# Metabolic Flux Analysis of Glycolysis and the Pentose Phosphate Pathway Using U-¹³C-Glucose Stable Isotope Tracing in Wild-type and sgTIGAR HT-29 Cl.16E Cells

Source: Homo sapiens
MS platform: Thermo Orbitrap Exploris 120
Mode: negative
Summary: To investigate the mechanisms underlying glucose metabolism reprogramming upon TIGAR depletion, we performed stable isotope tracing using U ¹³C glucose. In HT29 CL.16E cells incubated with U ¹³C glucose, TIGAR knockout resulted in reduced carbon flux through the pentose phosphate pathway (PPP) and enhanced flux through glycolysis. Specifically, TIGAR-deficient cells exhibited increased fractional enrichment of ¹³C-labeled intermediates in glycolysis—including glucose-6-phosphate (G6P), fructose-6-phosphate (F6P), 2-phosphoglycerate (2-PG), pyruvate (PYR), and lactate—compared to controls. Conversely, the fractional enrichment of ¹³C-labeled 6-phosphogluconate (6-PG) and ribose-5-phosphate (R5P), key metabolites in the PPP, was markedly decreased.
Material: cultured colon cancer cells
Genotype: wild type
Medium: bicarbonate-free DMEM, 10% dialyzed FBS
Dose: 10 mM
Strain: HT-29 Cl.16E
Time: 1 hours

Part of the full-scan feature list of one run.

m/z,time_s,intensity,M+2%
746.9196,393,6.2e5,-
408.0117,393,5.5e5,-
768.9009,393,4.6e5,15
988.9032,393,4.1e5,-
509.9599,393,3.6e5,-
254.4700,393,2.7e5,-
966.9294,393,2.3e5,-
1021.8749,393,2.2e5,-
1000.3929,393,2.1e5,-
1011.3840,393,2.0e5,-
524.9175,393,2.0e5,-
542.9280,393,7.6e5,-
757.9107,393,6.9e5,-
252.9604,393,5.2e5,-
608.9155,393,5.0e5,-
196.8949,393,4.6e5,-
323.0286,393,2.7e5,-
235.9737,393,2.3e5,-
539.8787,393,2.2e5,-
769.4012,393,2.1e5,-
493.9459,393,1.9e6,-
99.0088,393,2.7e5,-
602.9070,393,2.7e5,-
505.4314,393,2.5e5,-
397.9201,393,2.2e5,-
780.8884,393,2.1e5,-
1032.8663,393,2.0e5,-
73.0295,394,1.3e6,-
548.9075,394,4.2e5,-
520.9175,394,3.6e5,-
999.8936,394,2.5e5,-
202.0263,394,2.8e5,-
527.9146,394,2.2e5,-
117.0195,395,1.5e6,-
175.0248,395,1.2e6,-
275.0174,395,2.0e5,-
135.0209,395,2.0e5,-
822.0041,395,3.4e5,-
175.0158,395,4.9e5,-
811.0130,395,3.8e5,-
175.0248,396,1.8e6,-
87.0087,396,1.3e6,-
191.0141,396,2.6e5,-
353.0043,396,3.1e5,-
580.0197,396,2.4e5,-
157.0143,396,1.7e6,-
128.0353,396,6.3e5,-
569.0286,396,5.0e5,-
114.0188,396,4.3e5,-
886.0988,396,3.8e5,-
875.1068,396,3.4e5,-
88.0404,396,2.8e5,-
800.0219,396,2.7e5,-
591.0122,396,1.9e5,-
558.5389,396,6.7e5,-
554.1232,396,6.3e5,20
196.0365,396,3.7e5,-
115.0222,396,2.9e5,-
135.0210,396,2.7e5,-
120.0316,396,2.7e5,-
74.0248,396,2.0e5,-
85.0295,397,8.7e5,-
864.1156,397,4.4e5,-
87.0087,397,1.7e6,-
296.0635,397,1.0e6,-
635.1344,397,9.1e5,-
254.0783,397,1.0e6,10
168.9894,397,5.7e5,-
203.0822,397,2.8e5,-
254.9816,397,2.2e5,-
641.0907,397,2.2e5,-
197.0568,397,1.9e5,-
203.0866,397,9.0e5,-
143.0462,397,6.1e5,-
130.9986,397,5.4e5,-
201.0710,397,4.2e5,-
482.1021,397,3.4e5,-
326.0429,397,2.2e5,-
86.0328,397,2.1e5,-
558.0377,398,1.3e6,-
78.9591,398,1.1e6,-
128.0354,398,9.6e5,-
316.0596,398,6.9e5,-
649.1012,398,5.8e5,-
307.0699,398,4.2e5,-
88.0404,398,2.9e5,-
179.0463,398,2.4e5,-
130.0227,398,2.2e5,-
202.0788,398,1.7e6,-
615.1448,398,8.5e5,9
114.0189,398,4.1e5,-
130.0874,398,3.3e5,-
616.1620,398,2.8e5,-
95.0251,398,2.4e5,-
129.0194,398,1.1e6,-
88.0121,398,2.6e5,-
147.0299,398,2.4e5,-
210.0884,398,2.3e5,-
711.0699,398,2.3e5,-
333.0286,399,8.9e5,-
112.0517,399,6.5e5,-
70.3478,399,3.7e5,-
340.0443,399,2.5e5,-
361.9962,399,3.4e5,-
273.0017,399,2.1e5,-
334.0263,399,4.9e5,-
191.0251,399,3.3e5,-
113.0155,399,1.7e6,-
115.0037,400,8.2e5,-
191.0260,400,2.8e5,-
671.0828,400,2.8e5,37
281.0376,400,2.4e5,-
689.0463,400,3.0e5,51
753.0863,400,2.4e5,-
775.0680,400,2.0e5,-
677.0904,400,9.2e5,14
526.9252,401,3.4e5,-
134.8947,401,4.4e5,-
447.0340,401,3.6e5,-
236.9880,401,2.8e5,-
115.0037,401,9.5e5,-
135.0210,401,2.7e5,-
759.0939,401,2.1e5,-
78.9591,402,8.9e5,-
463.9990,402,2.7e5,-
88.0404,402,2.3e5,-
134.8947,402,4.3e5,-
171.0299,402,2.7e5,-
189.0405,402,1.0e6,-
116.9286,402,8.6e5,-
272.8832,403,3.7e5,-
143.9915,403,2.5e5,-
141.0170,403,1.8e6,-
146.9660,403,6.3e5,-
135.0210,404,2.5e5,-
134.8947,404,4.2e5,-
474.0644,405,4.1e5,-
173.0091,405,1.3e6,-
168.9894,405,5.8e5,-
175.0158,405,2.3e5,-
87.0087,406,9.5e5,-
115.0037,406,7.1e5,-
129.0194,406,5.9e5,-
112.0517,406,5.6e5,-
130.9986,406,2.5e5,-
114.0188,406,2.1e5,-
195.0331,406,5.3e5,-
602.0126,406,4.8e5,-
612.0001,406,2.5e5,-
308.9783,406,2.5e5,-
726.9750,406,2.1e5,-
312.9496,406,1.0e6,-
293.9971,406,5.0e5,-
295.9845,406,3.0e5,-
113.0244,406,2.6e5,-
85.0295,406,6.2e5,-
297.0003,406,3.2e5,-
639.1396,406,2.3e5,-
294.9934,407,1.8e6,-
622.9909,407,1.5e6,-
607.0292,407,5.2e5,-
644.9724,407,4.6e5,-
584.0438,407,4.4e5,-
196.8949,407,3.3e5,-
203.0866,407,3.0e5,-
638.9652,407,2.8e5,-
465.9823,407,2.8e5,-
323.0286,407,4.1e5,-
742.9501,407,1.9e5,-
372.9707,407,3.6e5,21
629.0111,407,3.3e5,-
194.0297,407,3.2e5,-
78.9591,408,1.3e6,-
337.0405,408,3.7e5,-
129.0194,408,6.1e5,-
175.0158,408,3.2e5,-
125.0244,408,2.2e5,-
476.9905,408,1.9e5,-
89.0244,409,4.5e5,-
173.0092,409,1.3e6,-
393.0106,409,1.1e6,5
398.0273,409,6.1e5,-
96.9696,409,5.2e5,-
246.9695,409,4.6e5,-
414.9800,409,3.7e5,-
495.9485,409,2.4e5,-
141.0170,409,1.7e6,-
499.9757,409,7.4e5,-
499.9632,409,6.4e5,12
175.0159,409,3.4e5,-
249.4779,409,3.1e5,-
576.9496,409,2.1e5,-
516.9284,409,2.6e5,15
494.9589,410,1.2e6,-
168.9894,410,5.8e5,-
131.0350,410,3.2e5,-
494.9465,410,1.1e6,-
521.9576,410,3.3e5,-
475.9870,410,2.8e5,-
474.9822,410,2.2e5,-
